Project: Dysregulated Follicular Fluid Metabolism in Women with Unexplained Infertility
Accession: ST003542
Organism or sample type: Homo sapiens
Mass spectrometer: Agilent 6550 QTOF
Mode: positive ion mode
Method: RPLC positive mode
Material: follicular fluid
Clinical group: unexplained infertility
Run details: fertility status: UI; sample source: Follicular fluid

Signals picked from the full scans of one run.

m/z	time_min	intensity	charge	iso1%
345.2322	5.84	1.1e4	-	-
477.2248	5.84	1.0e4	-	-
464.1851	5.84	9.3e3	1	30
308.2380	5.84	8.8e3	-	-
297.1986	5.84	5.8e3	-	-
202.1036	5.84	5.5e3	-	-
444.2350	5.84	5.4e3	-	-
253.1394	5.84	4.2e3	-	-
790.3691	5.84	4.0e3	-	-
145.0617	5.84	3.5e3	-	-
324.2323	5.84	2.9e3	-	-
471.1254	5.84	2.2e3	-	-
270.1650	5.84	2.1e3	-	-
273.1052	5.84	2.1e3	-	-
172.0028	5.84	2.0e3	-	-
103.0524	5.88	1.6e4	-	-
244.2230	5.88	1.5e4	-	-
237.1081	5.88	9.6e3	-	-
186.1817	5.88	9.5e3	-	-
466.2157	5.88	9.3e3	-	-
263.0866	5.88	4.1e3	-	-
183.1344	5.88	3.8e3	-	-
104.0589	5.88	2.7e3	-	-
189.1243	5.88	2.5e3	-	-
101.0940	5.88	2.4e3	-	-
491.1471	5.88	2.2e3	-	-
168.0474	5.88	2.1e3	-	-
365.1913	5.88	1.8e3	-	-
158.1873	5.94	1.6e4	-	-
386.2346	5.94	1.3e4	-	-
345.1844	5.94	1.2e4	-	-
375.1942	5.94	1.0e4	-	-
320.2164	5.94	1.0e4	-	-
458.2284	5.94	9.3e3	1	28
283.1465	5.94	8.1e3	-	-
391.1886	5.94	8.0e3	-	-
370.2397	5.94	7.7e3	-	-
413.1718	5.94	5.4e3	-	-
207.0958	5.94	4.9e3	-	-
402.2220	5.94	4.0e3	-	-
476.2559	5.94	3.9e3	-	-
196.1663	5.94	3.3e3	-	-
125.0577	5.94	2.8e3	-	-
376.2637	5.94	2.2e3	-	-
318.1863	5.99	1.5e4	-	-
255.1186	5.99	1.1e4	1	19
191.1028	5.99	1.0e4	-	-
490.2793	5.99	8.5e3	-	-
369.2424	5.99	7.6e3	-	-
302.1586	5.99	6.4e3	-	-
152.0665	5.99	5.3e3	-	-
153.0881	5.99	5.1e3	-	-
536.2051	5.99	4.4e3	-	-
124.1116	5.99	4.1e3	-	-
142.1201	5.99	3.7e3	-	-
474.2889	5.99	3.0e3	-	-
350.2016	5.99	2.7e3	-	-
295.1868	6.06	1.5e4	-	-
319.1839	6.06	8.6e3	-	-
125.0940	6.06	6.3e3	-	-
264.1845	6.06	6.1e3	-	-
489.3092	6.06	5.8e3	-	-
216.1198	6.06	3.7e3	-	-
414.2060	6.06	3.4e3	-	-
276.1559	6.06	3.4e3	-	-
181.0823	6.06	3.1e3	-	-
211.0724	6.06	2.5e3	-	-
177.0305	6.06	2.2e3	-	-
400.2513	6.10	1.4e4	-	-
253.1752	6.10	1.2e4	-	-
565.3533	6.10	1.2e4	-	-
420.2316	6.10	1.2e4	-	-
191.0824	6.10	1.1e4	-	-
105.0318	6.10	9.5e3	-	-
275.1962	6.10	7.5e3	-	-
228.1742	6.10	7.3e3	-	-
160.1665	6.10	6.5e3	-	-
223.1656	6.10	4.8e3	-	-
149.0575	6.10	4.5e3	-	-
179.1396	6.10	4.4e3	-	-
527.3617	6.10	4.4e3	-	-
342.2477	6.10	3.2e3	-	-
252.1620	6.10	2.9e3	-	-
521.2504	6.15	1.5e4	-	-
629.3923	6.15	1.4e4	1	37
400.2838	6.15	8.6e3	-	-
114.1257	6.15	7.6e3	-	-
202.2128	6.15	6.5e3	-	-
544.3258	6.15	5.4e3	-	-
417.2497	6.15	4.4e3	-	-
523.2705	6.15	4.2e3	-	-
247.1398	6.15	4.0e3	-	-
326.1927	6.15	3.9e3	-	-
401.1536	6.15	3.9e3	-	-
328.2069	6.15	3.8e3	-	-
207.1351	6.15	3.4e3	-	-
442.3092	6.15	3.2e3	-	-
349.1929	6.15	3.1e3	-	-
263.1590	6.15	2.7e3	-	-
233.1497	6.15	2.7e3	-	-
